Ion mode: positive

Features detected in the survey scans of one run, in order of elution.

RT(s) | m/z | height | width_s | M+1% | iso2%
6 | 444.760 | 8.1e0 | 4 | - | -
6 | 155.006 | 6.1e0 | 11 | - | -
7 | 298.080 | 7.6e0 | 10 | - | -
9 | 236.942 | 7.8e0 | 6 | - | -
12 | 113.964 | 1.9e1 | 16 | - | -
12 | 146.959 | 1.2e1 | 10 | - | -
12 | 446.770 | 7.6e0 | 14 | - | -
13 | 116.959 | 9.9e0 | 5 | - | -
13 | 112.958 | 8.1e0 | 10 | - | -
13 | 101.100 | 5.1e0 | 9 | - | -
14 | 108.968 | 9.1e0 | 11 | - | -
14 | 328.877 | 4.1e0 | 10 | - | -
15 | 182.967 | 2.7e1 | 13 | - | -
15 | 281.057 | 2.3e1 | 13 | - | -
15 | 101.508 | 1.5e1 | 5 | - | -
15 | 380.851 | 9.1e0 | 8 | - | -
15 | 291.898 | 9.1e0 | 6 | - | -
16 | 147.953 | 2.3e1 | 18 | - | -
16 | 155.972 | 1.3e1 | 3 | - | -
16 | 117.939 | 1.1e1 | 13 | - | -
17 | 156.971 | 1.0e1 | 8 | - | -
17 | 163.971 | 8.3e0 | 11 | - | -
17 | 411.765 | 8.1e0 | 8 | - | -
18 | 144.967 | 2.2e1 | 23 | - | -
18 | 188.980 | 1.0e1 | 6 | - | -
18 | 128.031 | 6.1e0 | 23 | - | -
19 | 302.853 | 1.0e1 | 10 | - | -
19 | 119.963 | 5.1e0 | 12 | - | -
19 | 437.779 | 5.1e0 | 5 | - | -
20 | 103.963 | 1.6e1 | 8 | - | -
21 | 178.996 | 9.1e0 | 10 | - | -
22 | 297.095 | 2.3e1 | 10 | - | -
22 | 138.978 | 1.8e1 | 13 | - | -
22 | 101.097 | 5.1e0 | 10 | - | -
24 | 182.967 | 2.1e1 | 5 | - | -
24 | 281.053 | 1.5e1 | 26 | - | -
24 | 130.968 | 1.3e1 | 9 | - | -
24 | 109.972 | 1.1e1 | 7 | - | -
24 | 108.964 | 7.1e0 | 8 | - | -
25 | 117.964 | 2.7e1 | 22 | - | -
25 | 116.955 | 1.5e1 | 13 | - | -
25 | 128.955 | 1.3e1 | 14 | - | -
27 | 155.975 | 1.1e1 | 10 | - | -
28 | 100.508 | 2.7e1 | 19 | - | -
28 | 161.972 | 1.3e1 | 6 | - | -
28 | 113.940 | 5.1e0 | 10 | - | -
29 | 125.968 | 1.9e1 | 19 | - | -
29 | 135.973 | 7.1e0 | 11 | - | -
30 | 135.977 | 7.1e0 | 9 | - | -
31 | 102.970 | 8.1e0 | 10 | - | -
31 | 153.959 | 6.1e0 | 6 | - | -
32 | 163.966 | 1.4e1 | 6 | - | -
32 | 178.998 | 1.0e1 | 4 | - | -
32 | 446.794 | 7.4e0 | 8 | - | -
33 | 188.980 | 1.1e1 | 11 | - | -
33 | 183.965 | 6.1e0 | 5 | - | -
34 | 291.898 | 1.0e1 | 8 | - | -
35 | 147.957 | 2.6e1 | 10 | - | -
35 | 302.862 | 1.0e1 | 8 | - | -
35 | 110.982 | 9.4e0 | 15 | - | -
35 | 391.281 | 5.1e0 | 7 | - | -
37 | 130.970 | 1.5e1 | 14 | - | -
37 | 100.014 | 9.1e0 | 21 | - | -
37 | 447.768 | 5.1e0 | 7 | - | -
37 | 252.863 | 5.1e0 | 10 | - | -
38 | 155.979 | 7.1e0 | 10 | - | -
39 | 299.079 | 9.1e0 | 13 | - | -
40 | 182.969 | 2.5e1 | 12 | - | -
40 | 140.955 | 2.0e1 | 19 | - | -
40 | 137.966 | 1.7e1 | 12 | - | -
40 | 138.980 | 1.7e1 | 6 | - | -
40 | 103.963 | 1.4e1 | 6 | - | -
40 | 195.917 | 1.0e1 | 6 | - | -
51 | 103.962 | 1.0e1 | 5 | - | -
57 | 397.057 | 2.2e1 | 6 | - | -
58 | 450.007 | 2.8e1 | 6 | - | -
58 | 493.982 | 2.0e1 | 6 | - | -
59 | 451.014 | 2.6e1 | 11 | - | -
59 | 452.006 | 2.2e1 | 7 | - | -
59 | 104.110 | 1.8e1 | 7 | - | -
59 | 128.041 | 1.4e1 | 6 | - | -
59 | 695.176 | 1.2e1 | 6 | - | -
61 | 201.023 | 2.0e1 | 10 | - | -
61 | 188.977 | 1.8e1 | 8 | - | -
61 | 117.960 | 1.4e1 | 4 | - | -
61 | 101.510 | 7.1e0 | 5 | - | -
64 | 114.958 | 2.1e1 | 10 | - | -
65 | 126.972 | 2.9e1 | 15 | - | -
65 | 154.968 | 2.3e1 | 11 | - | -
65 | 128.953 | 2.3e1 | 14 | - | -
65 | 130.967 | 7.1e0 | 5 | - | -
66 | 100.509 | 2.6e1 | 16 | - | -
66 | 172.983 | 2.5e1 | 11 | - | -
66 | 297.086 | 1.9e1 | 5 | - | -
66 | 142.968 | 1.9e1 | 15 | - | -
66 | 133.977 | 7.1e0 | 7 | - | -
66 | 607.116 | 7.1e0 | 13 | - | -
67 | 126.975 | 2.2e1 | 10 | - | -
67 | 117.966 | 2.1e1 | 6 | - | -
67 | 113.966 | 9.9e0 | 16 | - | -
